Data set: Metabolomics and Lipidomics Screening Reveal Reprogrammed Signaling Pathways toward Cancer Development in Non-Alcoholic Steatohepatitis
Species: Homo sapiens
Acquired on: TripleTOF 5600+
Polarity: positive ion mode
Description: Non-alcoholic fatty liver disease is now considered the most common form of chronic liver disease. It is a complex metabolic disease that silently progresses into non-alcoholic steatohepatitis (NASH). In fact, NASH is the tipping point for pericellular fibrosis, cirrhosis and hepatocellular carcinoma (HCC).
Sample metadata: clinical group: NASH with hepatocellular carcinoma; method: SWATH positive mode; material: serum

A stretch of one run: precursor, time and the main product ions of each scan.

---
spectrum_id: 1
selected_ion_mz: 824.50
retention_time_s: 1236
ms2:
- [811.524, 100]
- [812.534, 94]
- [810.573, 89]
- [813.542, 81]
- [441.190, 75]
- [184.074, 67]
- [815.536, 67]
- [808.580, 60]
- [803.611, 59]
- [801.600, 56]

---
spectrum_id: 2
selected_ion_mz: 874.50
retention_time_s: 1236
ms2:
- [599.504, 100]
- [856.560, 95]
- [870.574, 92]
- [855.544, 87]
- [872.512, 81]
- [864.565, 77]
- [600.506, 75]
- [853.613, 71]
- [852.600, 67]
- [869.522, 65]

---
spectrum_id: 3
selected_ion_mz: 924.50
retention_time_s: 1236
ms2:
- [922.651, 100]
- [903.548, 62]
- [908.634, 57]
- [917.055, 55]
- [921.501, 48]
- [909.540, 48]
- [900.579, 46]
- [525.300, 46]
- [906.490, 44]
- [905.621, 40]

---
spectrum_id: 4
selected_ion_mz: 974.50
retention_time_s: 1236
ms2:
- [959.601, 100]
- [519.284, 95]
- [966.724, 77]
- [489.351, 73]
- [507.344, 73]
- [503.321, 69]
- [952.512, 66]
- [505.334, 64]
- [956.593, 62]
- [971.576, 60]

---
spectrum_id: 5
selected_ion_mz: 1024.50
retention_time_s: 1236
ms2:
- [1004.656, 100]
- [1009.601, 89]
- [545.306, 80]
- [1011.662, 76]
- [1000.627, 76]
- [557.250, 65]
- [1011.586, 65]
- [1010.724, 65]
- [1013.238, 62]
- [1016.620, 61]

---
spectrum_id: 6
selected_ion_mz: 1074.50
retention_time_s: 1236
ms2:
- [1061.657, 100]
- [1070.759, 90]
- [1059.615, 74]
- [595.318, 60]
- [1071.564, 50]
- [1069.670, 50]
- [1053.467, 50]
- [1068.721, 50]
- [1052.608, 49]
- [1056.700, 47]

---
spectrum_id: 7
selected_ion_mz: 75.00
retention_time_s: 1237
ms2:
- [59.048, 100]
- [69.043, 19]
- [53.001, 16]
- [61.037, 10]
- [60.048, 9]
- [70.065, 9]
- [72.078, 8]
- [53.037, 6]
- [73.062, 5]
- [55.054, 5]

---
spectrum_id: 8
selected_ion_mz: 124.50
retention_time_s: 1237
ms2:
- [118.085, 100]
- [59.048, 76]
- [73.064, 55]
- [58.064, 42]
- [65.037, 37]
- [121.028, 34]
- [122.094, 28]
- [77.036, 25]
- [108.079, 19]
- [107.070, 19]

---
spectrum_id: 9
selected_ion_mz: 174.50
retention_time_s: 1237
ms2:
- [158.153, 100]
- [149.023, 53]
- [135.044, 26]
- [163.039, 22]
- [162.111, 22]
- [135.101, 19]
- [65.039, 15]
- [102.089, 15]
- [158.095, 14]
- [157.087, 14]

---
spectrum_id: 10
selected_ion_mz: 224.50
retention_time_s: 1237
ms2:
- [205.160, 100]
- [149.023, 90]
- [220.184, 28]
- [206.165, 23]
- [159.065, 22]
- [91.055, 21]
- [141.001, 18]
- [93.069, 17]
- [177.127, 17]
- [129.068, 16]

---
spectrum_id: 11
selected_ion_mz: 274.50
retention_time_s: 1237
ms2:
- [149.024, 100]
- [150.028, 22]
- [205.087, 7]
- [256.301, 6]

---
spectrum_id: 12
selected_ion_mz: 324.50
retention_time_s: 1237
ms2:
- [319.283, 100]
- [151.096, 35]
- [320.287, 32]
- [147.078, 22]
- [321.237, 21]
- [281.246, 19]
- [199.169, 19]
- [304.299, 19]
- [89.059, 18]
- [57.069, 17]

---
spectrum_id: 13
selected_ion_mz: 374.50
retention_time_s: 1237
ms2:
- [363.308, 100]
- [360.361, 100]
- [149.022, 41]
- [357.277, 34]
- [361.364, 30]
- [364.310, 27]
- [195.121, 24]
- [367.244, 24]
- [357.237, 21]
- [133.086, 19]

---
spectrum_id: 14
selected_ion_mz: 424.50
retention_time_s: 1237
ms2:
- [389.342, 100]
- [407.343, 68]
- [185.081, 61]
- [129.018, 52]
- [390.345, 37]
- [329.161, 31]
- [259.155, 29]
- [157.013, 28]
- [408.342, 27]
- [139.003, 27]

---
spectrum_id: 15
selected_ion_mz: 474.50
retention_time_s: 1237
ms2:
- [465.361, 100]
- [403.358, 95]
- [467.373, 78]
- [447.349, 74]
- [431.352, 72]
- [449.362, 60]
- [451.362, 57]
- [468.387, 57]
- [429.339, 56]
- [415.350, 51]

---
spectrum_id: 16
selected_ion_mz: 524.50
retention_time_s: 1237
ms2:
- [501.394, 100]
- [502.397, 49]
- [505.329, 47]
- [503.315, 37]
- [507.359, 34]
- [223.169, 34]
- [483.384, 28]
- [489.229, 22]
- [465.372, 21]
- [277.217, 21]

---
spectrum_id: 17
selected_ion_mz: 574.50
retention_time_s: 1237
ms2:
- [557.362, 100]
- [558.368, 42]
- [559.370, 30]
- [550.625, 19]
- [571.338, 18]
- [559.472, 14]
- [555.357, 14]
- [563.363, 13]
- [551.630, 12]
- [560.363, 12]

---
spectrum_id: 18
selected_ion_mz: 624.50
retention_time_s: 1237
ms2:
- [610.180, 100]
- [611.184, 65]
- [355.070, 62]
- [615.424, 58]
- [612.176, 51]
- [605.404, 45]
- [607.424, 43]
- [621.395, 42]
- [603.401, 38]
- [619.411, 36]

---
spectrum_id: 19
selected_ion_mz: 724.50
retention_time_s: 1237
ms2:
- [714.534, 100]
- [713.499, 60]
- [715.531, 48]
- [711.482, 26]
- [716.547, 19]
- [712.487, 17]
- [654.435, 15]
- [184.074, 13]
- [702.515, 10]
- [708.490, 10]

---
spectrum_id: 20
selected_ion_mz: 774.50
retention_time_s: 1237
ms2:
- [767.519, 100]
- [184.075, 87]
- [768.514, 82]
- [758.221, 71]
- [761.586, 66]
- [762.578, 58]
- [759.514, 52]
- [755.499, 52]
- [760.593, 48]
- [751.587, 48]

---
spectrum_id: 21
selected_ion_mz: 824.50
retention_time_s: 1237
ms2:
- [811.498, 100]
- [441.187, 76]
- [812.541, 73]
- [184.073, 52]
- [568.530, 50]
- [813.517, 49]
- [814.504, 47]
- [807.490, 47]
- [805.589, 45]
- [820.567, 43]

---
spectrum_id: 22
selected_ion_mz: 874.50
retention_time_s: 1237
ms2:
- [855.550, 100]
- [857.529, 93]
- [867.539, 82]
- [856.563, 72]
- [862.532, 70]
- [599.510, 68]
- [869.572, 63]
- [600.503, 58]
- [866.515, 56]
- [870.510, 53]

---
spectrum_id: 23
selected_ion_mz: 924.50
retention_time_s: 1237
ms2:
- [489.352, 100]
- [922.660, 85]
- [481.353, 68]
- [914.620, 63]
- [921.498, 61]
- [907.600, 60]
- [900.539, 60]
- [907.494, 56]
- [905.505, 54]
- [903.590, 52]

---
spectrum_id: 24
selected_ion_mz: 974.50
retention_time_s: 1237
ms2:
- [525.291, 100]
- [527.287, 81]
- [519.300, 74]
- [579.348, 71]
- [959.425, 65]
- [506.327, 64]
- [955.577, 64]
- [505.324, 62]
- [507.373, 61]
- [523.334, 60]

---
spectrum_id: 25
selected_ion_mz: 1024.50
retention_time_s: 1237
ms2:
- [1008.600, 100]
- [1006.653, 75]
- [1002.102, 75]
- [1016.657, 68]
- [1001.640, 66]
- [1006.747, 63]
- [531.362, 62]
- [1002.557, 59]
- [561.302, 58]
- [489.362, 54]

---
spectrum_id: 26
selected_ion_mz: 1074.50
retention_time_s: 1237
ms2:
- [1061.513, 100]
- [1055.629, 98]
- [1067.628, 68]
- [1065.704, 64]
- [1072.632, 61]
- [1063.666, 54]
- [595.304, 52]
- [1066.639, 48]
- [1068.670, 48]
- [557.358, 47]

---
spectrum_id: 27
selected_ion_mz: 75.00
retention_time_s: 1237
ms2:
- [59.048, 100]
- [69.042, 16]
- [53.001, 13]
- [60.047, 10]
- [61.029, 9]
- [53.037, 6]
- [70.063, 6]
- [55.053, 5]
- [65.040, 5]
- [51.022, 4]

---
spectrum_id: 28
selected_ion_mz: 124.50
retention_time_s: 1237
ms2:
- [118.086, 100]
- [59.049, 83]
- [73.064, 46]
- [58.066, 40]
- [65.039, 38]
- [72.082, 36]
- [121.029, 36]
- [93.060, 31]
- [122.095, 28]
- [91.056, 22]

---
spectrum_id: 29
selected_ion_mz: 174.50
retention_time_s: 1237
ms2:
- [158.153, 100]
- [149.024, 54]
- [135.105, 26]
- [102.091, 20]
- [151.106, 17]
- [73.064, 17]
- [59.048, 15]
- [163.124, 14]
- [135.047, 14]
- [163.038, 13]

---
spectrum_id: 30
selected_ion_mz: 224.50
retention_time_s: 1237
ms2:
- [205.160, 100]
- [149.023, 74]
- [93.071, 28]
- [206.164, 27]
- [220.184, 27]
- [163.148, 21]
- [91.055, 20]
- [107.086, 18]
- [177.126, 18]
- [119.088, 16]
